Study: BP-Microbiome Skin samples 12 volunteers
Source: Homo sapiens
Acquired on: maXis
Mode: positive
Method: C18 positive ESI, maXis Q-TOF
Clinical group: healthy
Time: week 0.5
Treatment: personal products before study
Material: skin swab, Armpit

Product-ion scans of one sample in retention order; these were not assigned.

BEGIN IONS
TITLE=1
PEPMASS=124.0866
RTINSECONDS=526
107.058 11
124.086 100
END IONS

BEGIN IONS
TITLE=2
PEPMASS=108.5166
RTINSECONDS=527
99.509 100
END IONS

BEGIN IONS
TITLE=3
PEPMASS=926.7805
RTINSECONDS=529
227.932 53
268.208 50
284.818 42
313.207 53
433.934 43
921.990 74
923.006 100
924.012 53
926.770 59
926.786 67
END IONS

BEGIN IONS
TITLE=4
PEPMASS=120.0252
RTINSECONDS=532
99.515 61
108.517 100
109.759 28
113.180 5
114.983 29
END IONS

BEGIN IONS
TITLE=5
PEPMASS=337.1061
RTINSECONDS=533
97.101 38
151.091 29
184.893 31
188.909 47
232.963 28
256.865 37
300.812 36
321.252 28
335.186 35
337.105 100
END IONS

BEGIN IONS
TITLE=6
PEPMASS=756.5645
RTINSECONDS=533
99.078 18
115.077 20
253.141 19
277.207 16
366.151 25
547.636 22
568.837 16
754.042 24
755.011 17
756.559 100
END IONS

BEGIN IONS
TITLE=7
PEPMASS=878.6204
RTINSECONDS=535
252.158 32
252.272 29
264.273 89
282.281 27
311.227 33
360.112 30
446.766 27
536.502 100
555.517 33
860.621 42
END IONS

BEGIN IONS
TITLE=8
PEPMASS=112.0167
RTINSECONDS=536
97.009 34
98.004 45
98.959 33
99.002 47
100.008 80
100.127 9
106.010 50
109.016 100
109.976 40
110.015 49
END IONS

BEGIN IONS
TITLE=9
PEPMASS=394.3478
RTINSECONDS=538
104.009 13
184.890 25
200.095 14
250.173 13
256.142 13
313.211 14
316.824 13
322.251 47
323.256 13
394.349 100
END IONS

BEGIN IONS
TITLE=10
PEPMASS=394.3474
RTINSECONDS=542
167.029 20
179.086 21
184.889 17
226.955 47
228.872 18
267.005 18
295.094 18
322.253 19
378.242 17
394.349 100
END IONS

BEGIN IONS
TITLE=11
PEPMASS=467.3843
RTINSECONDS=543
80.950 33
158.964 35
162.906 31
254.826 30
279.077 30
283.255 34
368.830 36
422.367 35
465.370 100
467.382 90
END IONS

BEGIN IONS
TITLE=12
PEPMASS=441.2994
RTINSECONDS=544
90.973 37
123.118 38
153.129 46
175.037 33
184.887 43
189.016 35
190.904 34
357.318 34
383.161 32
441.303 100
END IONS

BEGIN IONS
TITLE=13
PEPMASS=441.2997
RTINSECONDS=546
131.085 18
187.108 19
273.098 17
307.869 17
307.970 20
324.811 17
335.251 18
394.778 17
433.268 19
441.302 100
END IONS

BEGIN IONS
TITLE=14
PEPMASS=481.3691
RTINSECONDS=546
80.949 42
158.969 50
163.107 40
208.793 66
365.287 70
407.292 38
462.465 38
463.167 50
479.253 48
481.366 100
END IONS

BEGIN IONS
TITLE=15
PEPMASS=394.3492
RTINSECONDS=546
98.963 28
168.921 48
184.890 27
187.037 36
226.950 32
324.800 30
351.231 27
384.178 39
392.341 54
394.346 100
END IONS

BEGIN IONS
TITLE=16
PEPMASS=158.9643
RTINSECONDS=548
90.977 100
158.967 14
END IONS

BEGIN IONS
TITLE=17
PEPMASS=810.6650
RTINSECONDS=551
145.122 100
146.128 17
217.180 32
361.298 22
369.788 20
793.631 22
795.555 17
808.119 17
808.641 18
810.670 17
END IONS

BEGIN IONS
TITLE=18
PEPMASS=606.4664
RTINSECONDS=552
115.114 100
117.091 43
173.154 89
184.890 37
193.182 36
235.919 31
243.174 30
272.207 34
443.314 48
603.415 39
END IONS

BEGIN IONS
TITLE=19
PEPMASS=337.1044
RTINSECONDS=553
98.966 32
162.908 35
190.928 43
273.949 38
327.377 42
337.107 100
END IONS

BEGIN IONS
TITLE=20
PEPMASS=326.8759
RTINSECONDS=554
90.975 100
120.987 45
158.960 91
159.968 45
185.893 63
218.855 42
239.876 39
245.043 39
280.915 46
325.100 47
END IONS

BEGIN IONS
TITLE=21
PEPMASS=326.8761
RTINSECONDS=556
90.975 39
118.970 22
158.962 27
162.908 21
185.991 18
190.908 20
240.882 22
279.904 100
283.166 19
284.917 21
END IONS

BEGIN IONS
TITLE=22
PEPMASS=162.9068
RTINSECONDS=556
77.993 100
117.989 56
126.957 62
130.024 72
132.967 82
153.986 92
162.910 79
END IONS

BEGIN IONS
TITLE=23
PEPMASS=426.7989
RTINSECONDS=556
90.975 100
128.956 100
190.021 74
190.897 74
278.897 71
310.830 74
311.963 71
324.320 73
324.345 64
325.312 91
END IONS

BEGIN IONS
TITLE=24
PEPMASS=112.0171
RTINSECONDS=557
88.000 85
100.874 20
107.017 100
END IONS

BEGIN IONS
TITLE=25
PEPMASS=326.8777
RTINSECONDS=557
90.978 94
158.965 40
203.864 36
222.888 43
245.081 48
261.895 100
284.821 40
293.884 45
302.912 34
325.273 33
END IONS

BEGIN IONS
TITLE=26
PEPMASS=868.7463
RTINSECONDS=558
311.328 43
394.849 44
452.735 54
527.736 43
532.703 48
791.517 43
851.758 52
866.047 42
866.585 43
868.742 100
END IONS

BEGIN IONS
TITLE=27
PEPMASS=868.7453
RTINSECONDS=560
97.099 45
113.134 64
169.197 45
204.916 48
283.903 47
311.331 58
809.578 46
851.725 56
866.661 57
868.747 100
END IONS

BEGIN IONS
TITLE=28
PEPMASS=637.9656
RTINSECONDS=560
115.113 68
117.092 67
173.155 100
184.887 50
214.165 50
231.191 51
233.177 81
269.721 43
272.197 62
285.825 44
END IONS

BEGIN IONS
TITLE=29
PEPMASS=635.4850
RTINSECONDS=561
97.099 33
115.113 59
173.156 100
214.155 27
216.922 29
231.192 33
328.263 28
626.963 26
633.464 26
635.488 49
END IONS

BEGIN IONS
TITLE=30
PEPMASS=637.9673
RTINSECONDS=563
99.079 23
115.112 72
117.091 73
173.154 49
214.159 40
284.815 29
301.222 41
626.976 25
635.481 39
637.964 100
END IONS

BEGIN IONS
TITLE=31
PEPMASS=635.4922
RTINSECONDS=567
115.111 58
173.161 100
214.158 72
250.167 60
250.198 54
299.245 56
310.336 55
315.958 56
328.252 55
617.415 59
END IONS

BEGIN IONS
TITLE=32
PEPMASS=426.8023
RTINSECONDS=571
90.976 100
184.890 66
190.014 60
191.063 55
208.884 57
242.846 96
244.850 55
252.992 74
384.753 71
425.276 57
END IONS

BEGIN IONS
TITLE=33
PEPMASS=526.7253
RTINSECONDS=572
190.903 100
191.904 32
193.190 32
218.920 30
297.212 33
343.770 36
352.812 32
366.873 31
444.733 32
457.293 32
END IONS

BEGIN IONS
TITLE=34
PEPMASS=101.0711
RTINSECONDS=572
100.513 24
101.072 100
END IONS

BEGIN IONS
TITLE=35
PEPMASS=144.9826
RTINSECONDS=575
103.957 22
121.966 77
121.985 25
122.040 5
123.971 28
126.016 24
131.959 18
144.981 100
END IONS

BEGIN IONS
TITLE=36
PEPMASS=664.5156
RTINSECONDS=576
115.111 95
173.153 97
175.126 56
214.151 55
231.193 55
290.227 52
301.208 54
429.284 69
660.795 64
664.510 100
END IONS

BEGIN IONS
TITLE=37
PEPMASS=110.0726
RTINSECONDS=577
108.515 100
END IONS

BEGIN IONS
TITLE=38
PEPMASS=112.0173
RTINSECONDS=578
99.860 24
100.010 100
100.081 21
101.010 93
109.029 21
END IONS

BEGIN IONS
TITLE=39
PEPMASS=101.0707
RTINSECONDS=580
77.757 4
101.071 100
END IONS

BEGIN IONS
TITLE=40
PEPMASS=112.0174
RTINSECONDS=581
100.507 100
102.323 70
END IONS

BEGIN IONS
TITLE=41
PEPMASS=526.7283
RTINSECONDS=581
95.082 65
147.096 67
186.893 66
190.905 100
192.078 58
223.170 50
262.864 50
302.832 52
346.787 53
357.142 55
END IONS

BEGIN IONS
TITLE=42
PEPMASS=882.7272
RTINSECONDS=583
127.110 47
145.124 100
146.124 50
165.060 45
184.920 41
216.919 60
250.136 49
352.884 41
560.476 40
861.474 40
END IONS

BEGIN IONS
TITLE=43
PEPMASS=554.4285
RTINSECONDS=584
107.963 51
158.962 83
216.923 49
218.919 100
302.870 47
315.301 67
322.915 58
342.773 47
375.800 54
462.854 50
END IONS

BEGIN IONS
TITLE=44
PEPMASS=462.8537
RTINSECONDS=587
82.988 38
90.974 43
125.034 38
158.967 82
159.966 38
226.949 100
265.206 58
295.092 47
359.920 39
461.286 40
END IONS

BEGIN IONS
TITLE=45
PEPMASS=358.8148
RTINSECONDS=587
153.092 22
163.069 19
180.922 27
186.882 17
190.902 100
208.913 14
242.852 22
311.901 15
312.846 22
357.195 24
END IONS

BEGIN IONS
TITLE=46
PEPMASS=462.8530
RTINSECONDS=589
113.136 32
158.964 34
184.890 30
200.954 32
226.951 100
254.322 32
268.961 33
296.870 40
395.018 30
442.314 30
END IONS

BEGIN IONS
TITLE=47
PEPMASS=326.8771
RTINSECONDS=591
90.976 100
148.028 24
158.963 61
191.902 27
245.890 22
261.891 42
270.917 25
279.156 25
325.238 25
325.289 33
END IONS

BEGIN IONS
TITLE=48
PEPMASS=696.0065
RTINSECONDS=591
115.112 100
117.064 61
173.153 72
226.952 66
269.711 60
371.253 80
685.536 64
688.009 63
693.531 93
696.003 79
END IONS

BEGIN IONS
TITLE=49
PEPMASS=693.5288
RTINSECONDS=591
115.079 52
173.153 100
174.162 51
175.131 82
187.869 49
256.896 54
356.773 50
425.797 57
527.310 50
693.530 82
END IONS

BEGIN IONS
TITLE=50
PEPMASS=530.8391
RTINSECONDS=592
90.977 22
158.964 17
184.887 15
226.951 100
294.931 15
362.788 21
374.305 17
420.783 15
460.940 15
498.260 16
END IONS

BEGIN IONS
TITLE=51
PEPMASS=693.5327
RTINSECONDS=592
81.031 67
128.954 65
175.134 64
214.152 77
226.956 100
243.232 75
251.184 64
301.218 64
307.764 76
353.802 69
END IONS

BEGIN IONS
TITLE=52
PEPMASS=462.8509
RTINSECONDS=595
90.973 41
158.964 70
173.077 25
184.891 29
210.886 23
226.952 100
227.962 31
256.959 25
346.793 24
349.003 23
END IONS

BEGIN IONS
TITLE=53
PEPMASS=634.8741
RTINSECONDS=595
117.857 24
158.963 46
226.955 100
227.959 20
294.873 21
318.837 20
362.924 41
430.916 33
470.787 23
564.917 22
END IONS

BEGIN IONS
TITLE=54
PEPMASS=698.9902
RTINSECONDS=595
140.076 27
158.969 28
200.951 28
226.952 63
330.240 27
695.587 30
696.014 43
696.510 26
697.017 26
698.994 100
END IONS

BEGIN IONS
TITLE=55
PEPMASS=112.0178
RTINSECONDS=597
79.018 23
88.021 41
89.001 21
97.008 85
100.013 100
100.033 21
106.015 70
109.017 71
110.016 23
112.020 27
END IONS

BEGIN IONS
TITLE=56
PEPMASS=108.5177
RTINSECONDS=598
87.005 12
88.005 10
89.952 10
97.008 15
97.030 12
98.013 100
100.012 22
104.013 11
106.014 12
107.017 23
END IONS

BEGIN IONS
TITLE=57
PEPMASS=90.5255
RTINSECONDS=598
78.894 9
79.019 42
80.018 8
80.907 10
81.015 9
87.001 8
88.002 16
88.022 100
89.000 8
END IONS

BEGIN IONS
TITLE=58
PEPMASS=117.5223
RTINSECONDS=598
82.014 100
99.950 58
100.025 69
102.984 75
111.016 91
114.955 94
115.981 75
END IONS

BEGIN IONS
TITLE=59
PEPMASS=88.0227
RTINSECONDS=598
78.998 36
79.016 36
86.012 24
88.021 100
END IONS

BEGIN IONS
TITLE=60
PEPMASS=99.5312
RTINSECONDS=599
79.001 10
79.017 22
88.023 100
89.001 15
89.021 9
96.008 14
97.010 40
97.028 46
98.007 9
98.020 12
END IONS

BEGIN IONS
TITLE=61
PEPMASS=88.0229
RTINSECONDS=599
79.016 100
END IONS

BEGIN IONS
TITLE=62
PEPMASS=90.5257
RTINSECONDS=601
77.998 11
78.014 11
79.018 38
87.003 38
88.022 100
88.054 5
88.123 6
89.023 9
END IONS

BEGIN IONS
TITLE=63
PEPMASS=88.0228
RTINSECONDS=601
77.997 58
79.014 52
86.008 31
88.023 100
END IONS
